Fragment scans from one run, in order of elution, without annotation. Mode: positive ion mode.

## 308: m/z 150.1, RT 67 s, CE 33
133.0: 999
104.0: 305
132.0: 193

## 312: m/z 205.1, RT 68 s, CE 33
187.1: 999
186.0: 357
170.1: 287
169.2: 101
149.0: 74
187.9: 56

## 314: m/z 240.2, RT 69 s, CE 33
197.2: 999
198.1: 125
211.1: 114
223.2: 40

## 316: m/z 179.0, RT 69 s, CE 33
148.0: 999
121.9: 91
149.0: 78
162.1: 55
130.0: 52

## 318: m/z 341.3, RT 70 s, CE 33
284.2: 999
258.1: 384
298.2: 221
285.2: 192
310.2: 116
179.1: 101
295.2: 80
297.3: 74
163.1: 68
259.1: 60
272.1: 52

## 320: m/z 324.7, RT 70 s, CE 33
306.6: 999
163.2: 964
307.5: 812
292.1: 358
112.0: 354
305.8: 285
288.4: 227
315.2: 173
279.3: 170
99.8: 142
213.2: 139
295.8: 138
278.2: 137
282.1: 130
96.7: 117
304.5: 111
164.2: 103
226.5: 100
210.1: 87
203.2: 84
233.7: 78
260.2: 73
276.3: 72
266.2: 63
264.3: 59
112.7: 56
316.2: 54
280.2: 53
262.5: 53
263.4: 50
261.2: 49
166.4: 48
325.0: 47
156.1: 44
271.2: 42
214.3: 42

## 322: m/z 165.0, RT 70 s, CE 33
133.0: 999
106.9: 352
106.1: 229
132.0: 167
131.0: 107
121.0: 93
85.0: 59
83.9: 57
134.1: 45

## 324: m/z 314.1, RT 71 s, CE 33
296.2: 999
279.1: 785
261.0: 528
116.8: 432
278.2: 239
260.4: 117
295.5: 86
243.1: 77
297.1: 68
163.0: 56

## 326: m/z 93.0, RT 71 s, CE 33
93.0: 999
74.9: 186
83.1: 81
63.9: 9
56.9: 8

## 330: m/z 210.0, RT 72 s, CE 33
192.9: 999
174.9: 65

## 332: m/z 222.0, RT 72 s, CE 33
186.9: 999
204.8: 137
169.1: 115
204.2: 108
112.9: 94

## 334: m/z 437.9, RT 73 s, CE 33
393.9: 999

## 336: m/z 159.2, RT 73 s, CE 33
159.0: 999
118.0: 32
132.1: 12
131.0: 8
142.2: 7
139.9: 6
144.0: 6
140.9: 6

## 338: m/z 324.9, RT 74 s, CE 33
291.9: 999
163.0: 281
307.3: 208
306.2: 161
293.2: 121

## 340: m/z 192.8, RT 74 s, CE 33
174.9: 999
174.1: 136
147.0: 74

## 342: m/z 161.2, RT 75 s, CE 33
161.0: 999
103.9: 35
142.0: 16
119.0: 14
143.2: 12
133.1: 11
130.0: 10
159.3: 10
146.1: 8
125.1: 8
118.0: 7
87.0: 6
144.2: 5
132.0: 5

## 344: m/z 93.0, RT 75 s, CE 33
93.0: 999
74.9: 269
63.9: 15

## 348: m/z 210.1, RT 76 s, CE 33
193.0: 999
174.9: 55

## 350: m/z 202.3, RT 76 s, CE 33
101.9: 999
146.0: 103
61.8: 73

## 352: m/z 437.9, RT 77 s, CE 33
394.0: 999

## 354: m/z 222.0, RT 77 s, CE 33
186.8: 999
204.9: 154
204.3: 114
169.1: 109
112.9: 106

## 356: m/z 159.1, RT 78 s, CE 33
159.1: 999
118.1: 39
140.9: 18
132.0: 13
140.0: 10
144.0: 9
102.0: 7
142.0: 5

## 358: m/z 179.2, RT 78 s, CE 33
131.9: 999
147.9: 265
133.0: 120
161.0: 63
130.0: 60
162.1: 58

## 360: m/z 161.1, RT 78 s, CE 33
144.0: 999
106.9: 244

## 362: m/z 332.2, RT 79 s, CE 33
314.2: 999
315.2: 115
170.0: 77
152.1: 58

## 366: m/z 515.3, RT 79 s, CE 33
458.3: 999
432.3: 519
341.3: 418
472.4: 318
459.3: 233
497.3: 154
433.4: 107
284.3: 102
295.3: 92
473.4: 84
469.4: 68
342.3: 64
484.4: 63
297.4: 60
498.4: 53
446.3: 47
258.2: 43

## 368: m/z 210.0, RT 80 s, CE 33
192.9: 999
175.0: 59

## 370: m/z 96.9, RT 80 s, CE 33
96.8: 999
68.9: 5

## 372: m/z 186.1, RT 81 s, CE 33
169.1: 999
140.1: 208
168.2: 59

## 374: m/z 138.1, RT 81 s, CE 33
121.0: 999

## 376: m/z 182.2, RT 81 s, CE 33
164.9: 999
136.0: 228
134.1: 65

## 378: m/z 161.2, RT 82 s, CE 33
131.9: 999
144.0: 722
106.9: 189
161.1: 112

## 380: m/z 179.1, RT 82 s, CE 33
132.0: 999
148.0: 105
133.0: 92
130.0: 74
161.1: 65
162.2: 52
120.0: 41

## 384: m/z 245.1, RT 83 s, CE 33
112.8: 999

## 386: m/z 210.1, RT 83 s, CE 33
192.9: 999
174.9: 52
177.8: 51

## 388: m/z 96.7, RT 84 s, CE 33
97.0: 999
68.9: 6

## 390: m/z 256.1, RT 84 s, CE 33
238.9: 999

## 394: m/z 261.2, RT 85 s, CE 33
243.1: 999
129.0: 630
147.0: 513
242.2: 481
244.1: 445
184.9: 114
130.1: 106
83.9: 101
214.3: 68
224.7: 60
225.3: 48
197.1: 44
226.2: 43

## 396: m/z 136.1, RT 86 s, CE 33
118.8: 999
136.0: 937
89.0: 304
107.0: 90

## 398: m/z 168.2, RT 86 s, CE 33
150.9: 999
126.0: 559
152.0: 66

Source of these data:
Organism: Nicotiana tabacum
Sample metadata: material: leaf; method: LC-MS positive ion mode, Thermo LTQ; strain: White Burley
Project: M-CMV infected Nicotiana tabacum
